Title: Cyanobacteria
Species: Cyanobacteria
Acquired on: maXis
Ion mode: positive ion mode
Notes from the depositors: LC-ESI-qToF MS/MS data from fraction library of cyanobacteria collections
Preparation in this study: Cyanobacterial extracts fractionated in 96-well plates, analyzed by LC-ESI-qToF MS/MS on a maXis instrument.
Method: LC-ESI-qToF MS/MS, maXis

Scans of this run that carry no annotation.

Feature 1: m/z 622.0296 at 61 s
big peaks [30-100%] | 622.028
mid-size peaks [10-30%] | 540.006
small peaks [0-10%] | 106.994 244.931 245.936 269.942 292.936 307.956 311.947 331.951 333.946 351.952 393.974 413.973 415.973 455.986 475.992 476.581 477.988 478.964 478.996 492.937 520.017 541.014 558.016 559.023 599.209 619.302

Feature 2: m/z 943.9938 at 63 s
big peaks [30-100%] | 943.989
small peaks [0-10%] | 358.215 555.917 608.128 612.982 639.944 683.078 687.726 769.764 792.928 795.064 804.921 810.922 823.936 831.436 834.383 843.005 846.112

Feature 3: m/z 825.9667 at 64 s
big peaks [30-100%] | 825.964
mid-size peaks [10-30%] | 693.960
small peaks [0-10%] | 226.893 342.916 357.922 366.946 378.895 386.882 410.104 427.910 433.933 441.294 581.927 584.943 615.897 670.909 672.828 691.724 695.950 822.011

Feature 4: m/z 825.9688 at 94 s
big peaks [30-100%] | 825.966
small peaks [0-10%] | 259.022 359.897 449.923 455.083 459.731 469.943 471.904 483.076 510.729 581.933 583.927 606.200 613.849 689.982 693.945 698.203 715.824 720.924 738.438 790.011 807.825 822.024 824.026

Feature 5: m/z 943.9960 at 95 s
big peaks [30-100%] | 943.992
small peaks [0-10%] | 161.021 168.058 489.801 612.700 651.280 677.777 717.652 753.790 762.074 786.278 796.731 837.910 849.935 858.363 903.901 910.627 940.976

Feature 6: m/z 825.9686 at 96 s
big peaks [30-100%] | 825.968
mid-size peaks [10-30%] | 693.937
small peaks [0-10%] | 156.951 269.955 344.887 355.914 465.974 469.931 551.062 561.932 565.964 581.928 583.923 624.784 646.161 678.005 693.986 694.962 695.707 695.944 768.654 781.586 813.979

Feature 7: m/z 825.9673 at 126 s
big peaks [30-100%] | 825.968
mid-size peaks [10-30%] | 693.942
small peaks [0-10%] | 245.932 247.936 254.926 259.939 273.123 325.950 339.941 340.859 351.856 441.892 469.931 547.084 556.866 560.912 574.946 576.235 581.933 582.908 648.668 675.810 694.937 790.033

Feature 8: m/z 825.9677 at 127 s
big peaks [30-100%] | 825.965
mid-size peaks [10-30%] | 469.931 693.946
small peaks [0-10%] | 357.905 447.832 449.913 450.915 471.926 535.729 561.925 563.975 579.929 581.939 582.188 583.182 651.058 673.928 695.981 761.091 766.781 783.947 822.033 823.028

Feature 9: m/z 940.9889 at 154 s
big peaks [30-100%] | 241.077 484.853 610.903 644.239 683.410 743.726 769.988 781.786 851.937 866.006 902.913

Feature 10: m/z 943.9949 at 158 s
big peaks [30-100%] | 943.991
small peaks [0-10%] | 187.052 277.140 298.128 391.849 438.205 439.890 495.902 498.471 517.892 605.872 645.766 721.912 825.032 827.354 941.001

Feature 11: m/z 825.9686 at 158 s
big peaks [30-100%] | 825.964
mid-size peaks [10-30%] | 581.931 693.947
small peaks [0-10%] | 234.032 299.073 313.203 334.954 341.936 350.956 378.058 413.266 425.147 448.914 469.928 518.916 545.084 589.012 672.905 677.974 695.946 707.473 789.979

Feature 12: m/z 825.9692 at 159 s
big peaks [30-100%] | 825.968
mid-size peaks [10-30%] | 693.940
small peaks [0-10%] | 178.117 263.975 281.915 328.116 364.901 374.945 384.973 392.870 411.144 432.938 537.038 538.367 563.955 571.076 583.922 583.961 595.453 606.754 677.984 686.963 692.802 718.846 774.070 799.272 807.304 823.883

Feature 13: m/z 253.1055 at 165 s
big peaks [30-100%] | 197.116 253.104
mid-size peaks [10-30%] | 193.082
small peaks [0-10%] | 105.070 107.084 134.054 153.055 155.069 163.078 163.113 165.091 175.075 177.087 179.109 183.059 185.084 192.160 195.064 207.118 210.973 212.093 213.080 214.072 224.021 230.084 233.095 251.046 251.164

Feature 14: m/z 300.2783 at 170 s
big peaks [30-100%] | 219.098 220.101 300.277
mid-size peaks [10-30%] | 140.146 161.100 171.125 221.111 225.121 235.167 238.110 257.246
small peaks [0-10%] | 116.072 141.147 162.975 164.037 179.106 180.112 189.132 209.150 220.159 239.236 260.103 263.157 267.168 276.261 277.124 286.316 291.763

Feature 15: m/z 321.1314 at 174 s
big peaks [30-100%] | 321.131
mid-size peaks [10-30%] | 105.069 259.133 261.114 319.113 319.149 319.187
small peaks [0-10%] | 136.994 163.037 177.048 180.983 185.103 196.098 199.080 228.087 240.986 241.993 245.077 247.044 254.170 256.916 263.031 279.085 282.778 284.685 291.138 291.193 306.927

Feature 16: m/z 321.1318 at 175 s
big peaks [30-100%] | 321.130
mid-size peaks [10-30%] | 319.151
small peaks [0-10%] | 56.065 146.067 149.095 160.133 167.039 169.014 180.098 182.053 183.046 201.056 212.041 239.122 242.120 243.101 259.169 259.195 261.113 262.112 263.106 263.157 279.015 301.256 303.154 305.168 316.664 319.183

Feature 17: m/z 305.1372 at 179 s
big peaks [30-100%] | 109.101 303.121 303.160 305.137
mid-size peaks [10-30%] | 127.110 149.119 151.073 208.963 211.152 217.061 223.134 243.099 245.112 247.094 289.175 303.232
small peaks [0-10%] | 113.021 145.103 153.124 175.075 185.117 189.094 221.116 237.112 242.876 246.119 248.162 283.189

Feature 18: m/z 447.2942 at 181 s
big peaks [30-100%] | 447.292
mid-size peaks [10-30%] | 303.124
small peaks [0-10%] | 121.104 138.112 143.096 147.066 162.103 177.096 181.085 199.086 212.900 215.042 217.068 237.074 265.143 279.122 314.144 321.138 323.873 332.137 334.146 355.125 369.658 384.173 411.189 444.271 445.186 445.214

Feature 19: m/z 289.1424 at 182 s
big peaks [30-100%] | 289.141
mid-size peaks [10-30%] | 229.120 287.127
small peaks [0-10%] | 114.993 119.085 121.065 136.972 151.082 152.040 159.059 167.104 197.119 205.928 211.093 211.120 226.039 227.115 230.127 231.166 247.093 253.199 255.177 266.984 271.166 273.184 273.218 275.136 287.189

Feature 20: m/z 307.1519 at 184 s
big peaks [30-100%] | 307.152
mid-size peaks [10-30%] | 189.127 305.139
small peaks [0-10%] | 107.012 119.084 121.108 130.041 137.099 144.969 163.062 172.120 175.075 175.149 194.085 198.104 201.124 204.117 222.941 231.138 235.123 243.106 245.154 247.131 260.148 263.166 279.701 304.338 305.218

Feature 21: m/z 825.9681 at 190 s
big peaks [30-100%] | 825.965
mid-size peaks [10-30%] | 443.181 473.237 490.276 561.058 695.951 769.322
small peaks [0-10%] | 261.105 270.158 275.159 279.029 293.128 311.315 315.147 339.200 356.053 377.223 378.093 403.129 577.511 584.582 620.231 691.624 693.952 705.511 745.779 764.411 795.356

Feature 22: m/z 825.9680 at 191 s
big peaks [30-100%] | 825.966
small peaks [0-10%] | 121.102 163.057 180.189 211.144 237.160 249.084 253.983 268.942 309.145 353.148 415.183 481.249 547.461 549.297 549.591 556.184 557.513 591.391 613.730 628.296 645.255 693.945 711.385 738.319 772.825 774.126 781.146

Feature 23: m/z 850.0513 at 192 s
big peaks [30-100%] | 807.996 850.046
mid-size peaks [10-30%] | 153.095 208.138 241.090 253.077 322.202 332.185 359.965 379.107 380.166 397.154 460.987 483.137 485.130 485.195 495.158 504.104 595.318 617.251 624.349 668.061 675.991 676.996 735.246 786.328 809.007 834.198

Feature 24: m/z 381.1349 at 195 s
big peaks [30-100%] | 305.135
mid-size peaks [10-30%] | 163.112 245.113 381.132
small peaks [0-10%] | 143.089 189.086 193.158 263.755 266.149 306.142 345.208 378.231 379.253

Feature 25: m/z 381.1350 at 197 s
big peaks [30-100%] | 163.111 305.139 381.134
mid-size peaks [10-30%] | 145.101 223.132 379.249
small peaks [0-10%] | 105.070 109.066 121.100 139.074 153.055 167.105 183.073 194.130 203.147 217.126 219.095 226.201 227.140 233.119 237.151 261.150 273.192 289.183 301.153 329.177 353.882 359.173

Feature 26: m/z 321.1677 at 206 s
big peaks [30-100%] | 321.167
small peaks [0-10%] | 105.072 131.048 133.104 147.121 189.168 201.121 205.160 209.101 213.092 225.020 238.179 239.110 240.982 242.154 244.265 245.090 261.105 262.087 279.085 299.036 301.192 301.218 302.169 305.217 308.106 319.151 319.224

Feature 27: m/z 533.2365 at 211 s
big peaks [30-100%] | 533.234
mid-size peaks [10-30%] | 109.975 133.109 160.118 171.111 173.083 174.111 179.085 195.102 211.112 239.132 243.135 315.186 323.162 332.951 333.212 373.191 378.143 415.212 447.233 448.242 493.163 508.820 509.004 516.019 522.522 530.239 531.215

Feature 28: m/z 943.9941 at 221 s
big peaks [30-100%] | 943.994
mid-size peaks [10-30%] | 686.760
small peaks [0-10%] | 142.937 221.153 267.228 277.154 302.176 321.089 348.110 357.210 369.081 379.139 451.131 492.739 516.309 516.811 546.358 574.311 700.867 703.409 742.799 743.336 771.255 854.636 856.097 863.526 890.608 917.849

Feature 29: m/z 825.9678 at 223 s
big peaks [30-100%] | 825.965
mid-size peaks [10-30%] | 105.076 693.947
small peaks [0-10%] | 163.124 164.073 171.117 179.109 201.135 229.922 245.888 259.952 313.175 335.151 343.156 363.182 374.018 410.201 437.244 542.309 614.347 620.345 627.479 692.195 704.280 758.398 790.010 791.432 797.322

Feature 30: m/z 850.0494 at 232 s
big peaks [30-100%] | 437.192 438.198
mid-size peaks [10-30%] | 439.196 808.001 850.048
small peaks [0-10%] | 260.135 310.240 311.230 342.861 514.294 654.433 669.348 683.795 711.656 735.187 754.479 809.005 847.943

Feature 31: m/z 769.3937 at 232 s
big peaks [30-100%] | 355.191 437.192 438.196
small peaks [0-10%] | 121.064 121.108 217.108 228.130 304.047 307.834 310.234 311.083 319.159 341.245 357.185 359.214 418.115 437.402 439.193 483.264 485.250 531.794 535.269 580.231 597.520 702.310 753.364 765.925 767.876

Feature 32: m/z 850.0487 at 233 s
big peaks [30-100%] | 437.191 807.993 850.046
mid-size peaks [10-30%] | 438.196 647.821 809.014 847.944
small peaks [0-10%] | 177.093 193.119 199.117 253.102 310.232 321.032 370.159 397.150 434.221 491.021 504.855 505.110 566.227 576.746 646.120 653.288 692.132 734.442 753.353 784.326 839.253

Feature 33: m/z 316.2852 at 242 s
big peaks [30-100%] | 316.284
mid-size peaks [10-30%] | 255.233
small peaks [0-10%] | 88.075 95.088 107.053 107.085 109.060 115.043 155.084 158.960 162.976 205.004 213.127 221.114 227.142 237.145 237.181 247.169 252.261 255.175 255.263 255.870 257.158 261.131 276.141 294.145 301.210 314.130

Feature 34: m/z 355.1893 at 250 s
big peaks [30-100%] | 355.187
small peaks [0-10%] | 106.086 128.992 129.072 146.071 159.142 173.072 182.126 187.150 195.076 201.807 202.980 204.921 206.019 257.040 269.863 270.243 271.140 279.122 281.157 295.084 297.132 301.211 312.971 315.154 339.919 353.225 353.309

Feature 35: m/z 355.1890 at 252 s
big peaks [30-100%] | 355.189
small peaks [0-10%] | 107.088 110.043 125.096 125.134 139.134 143.995 159.112 169.058 185.128 197.129 208.024 209.078 218.939 222.157 226.890 229.068 252.061 267.179 288.929 290.110 295.193 299.194 313.164 326.140 332.065 335.209 353.159

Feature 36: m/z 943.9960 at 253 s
big peaks [30-100%] | 943.988
small peaks [0-10%] | 107.968 239.095 267.215 274.097 287.189 327.158 352.061 353.077 363.094 373.183 379.073 479.892 517.159 537.255 620.290 649.271 651.250 703.403 779.879 811.268 812.963 820.363 833.761 839.385 841.192 872.267 896.926

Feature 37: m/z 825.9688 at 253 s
big peaks [30-100%] | 825.966
mid-size peaks [10-30%] | 413.282
small peaks [0-10%] | 163.111 179.072 221.043 221.159 274.094 315.189 385.165 427.296 497.366 513.188 546.176 568.635 597.403 601.930 614.184 630.298 637.740 651.108 674.016 677.953 692.865 695.933 761.882 775.832 806.468 823.067

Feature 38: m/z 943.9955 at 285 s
big peaks [30-100%] | 943.987
small peaks [0-10%] | 135.003 191.144 221.082 223.967 229.065 270.249 299.132 316.866 320.251 397.209 405.238 413.270 414.031 492.844 608.957 636.996 657.782 676.249 686.374 773.605 793.291 801.626 852.443 861.246 872.237 873.254 895.204

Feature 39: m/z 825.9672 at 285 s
big peaks [30-100%] | 825.967
mid-size peaks [10-30%] | 693.942
small peaks [0-10%] | 132.989 162.053 194.130 223.149 251.143 255.129 268.972 309.106 333.172 350.889 359.142 359.218 469.891 524.175 581.934 587.328 605.387 624.262 634.928 723.314 742.055 773.356 781.958 801.316 822.006 823.358

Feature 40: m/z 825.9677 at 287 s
big peaks [30-100%] | 825.964
small peaks [0-10%] | 149.100 161.086 226.950 232.112 270.249 301.035 312.158 355.925 357.906 359.142 381.191 434.099 437.185 449.906 464.832 469.916 480.800 581.932 583.932 672.740 679.374 680.697 713.972 740.056 758.935 789.987 823.409

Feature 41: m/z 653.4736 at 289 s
big peaks [30-100%] | 270.242 338.230
mid-size peaks [10-30%] | 197.970 271.245 272.249 467.350 501.181 522.663 543.125 615.926 631.473
small peaks [0-10%] | 176.979 225.086 226.947 248.162 257.104 287.169 288.263 334.907 352.258 354.166 365.994 456.783 459.377 543.937 555.284 637.227 638.564

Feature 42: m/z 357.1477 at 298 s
big peaks [30-100%] | 357.147
mid-size peaks [10-30%] | 313.181
small peaks [0-10%] | 160.060 199.041 207.137 217.105 217.175 224.084 227.079 229.897 245.192 281.134 288.922 293.159 295.142 299.204 303.225 305.182 314.180 315.235 315.889 327.651 331.188 331.238 332.191 336.256 355.122 355.293

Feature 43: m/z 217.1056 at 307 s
big peaks [30-100%] | 217.104
mid-size peaks [10-30%] | 215.088
small peaks [0-10%] | 49.976 92.056 95.047 102.110 115.999 121.860 132.032 135.114 140.914 163.024 165.033 170.121 171.062 173.098 176.012 178.952 181.118 186.960 186.979 195.018 196.952 202.931 215.125

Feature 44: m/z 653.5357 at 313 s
big peaks [30-100%] | 338.230 338.265
mid-size peaks [10-30%] | 339.234 339.269
small peaks [0-10%] | 340.271

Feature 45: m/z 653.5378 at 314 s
big peaks [30-100%] | 338.231 338.266
mid-size peaks [10-30%] | 339.232 339.269
small peaks [0-10%] | 340.266

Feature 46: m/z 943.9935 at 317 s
big peaks [30-100%] | 943.990
mid-size peaks [10-30%] | 626.073
small peaks [0-10%] | 199.024 239.147 281.137 290.161 325.156 357.142 425.944 428.124 475.195 487.108 492.893 528.178 562.095 629.180 629.246 630.078 633.204 664.116 667.408 668.365 747.339 765.864 786.339 876.127 879.429 941.492

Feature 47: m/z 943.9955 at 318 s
big peaks [30-100%] | 943.989
mid-size peaks [10-30%] | 226.953
small peaks [0-10%] | 181.096 270.246 291.091 298.275 303.044 306.167 338.227 338.259 339.266 473.210 477.197 481.210 584.298 600.193 667.418 680.131 681.310 684.446 731.085 783.011 835.106 841.352 846.405 874.708 883.139 941.665

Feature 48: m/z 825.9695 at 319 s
big peaks [30-100%] | 825.963
mid-size peaks [10-30%] | 512.318 693.943
small peaks [0-10%] | 181.139 289.931 314.285 336.891 337.893 395.221 421.197 438.897 446.914 476.185 483.246 490.285 508.223 510.172 541.915 553.161 583.918 599.184 625.142 636.865 666.601 694.935 750.068 797.804 819.023

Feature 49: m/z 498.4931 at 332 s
big peaks [30-100%] | 495.319
mid-size peaks [10-30%] | 226.948 427.300 496.321
small peaks [0-10%] | 127.107 135.126 138.063 157.098 171.088 195.115 203.062 209.121 211.983 271.156 277.031 290.148 305.203 375.204 376.222 391.223 395.197 412.493 425.903 428.307 469.788 472.189 481.419 494.309

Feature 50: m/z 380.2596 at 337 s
big peaks [30-100%] | 165.092 271.152 380.260
mid-size peaks [10-30%] | 121.067 133.085 135.084 277.215
small peaks [0-10%] | 117.066 135.117 147.080 159.119 172.118 177.117 209.107 245.074 260.205 265.075 272.153 316.760 320.219 320.279 332.068 339.134 339.919 340.840 365.168 377.176 378.214

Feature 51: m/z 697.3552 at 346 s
big peaks [30-100%] | 371.162
mid-size peaks [10-30%] | 372.166 373.162
small peaks [0-10%] | 133.090 147.080 207.100 261.112 274.892 299.187 313.281 336.683 351.182 373.702 374.166 389.173 390.177 412.190 509.143 559.823 567.245 601.261 631.080 634.252 657.267 670.801 694.485 694.936 695.475
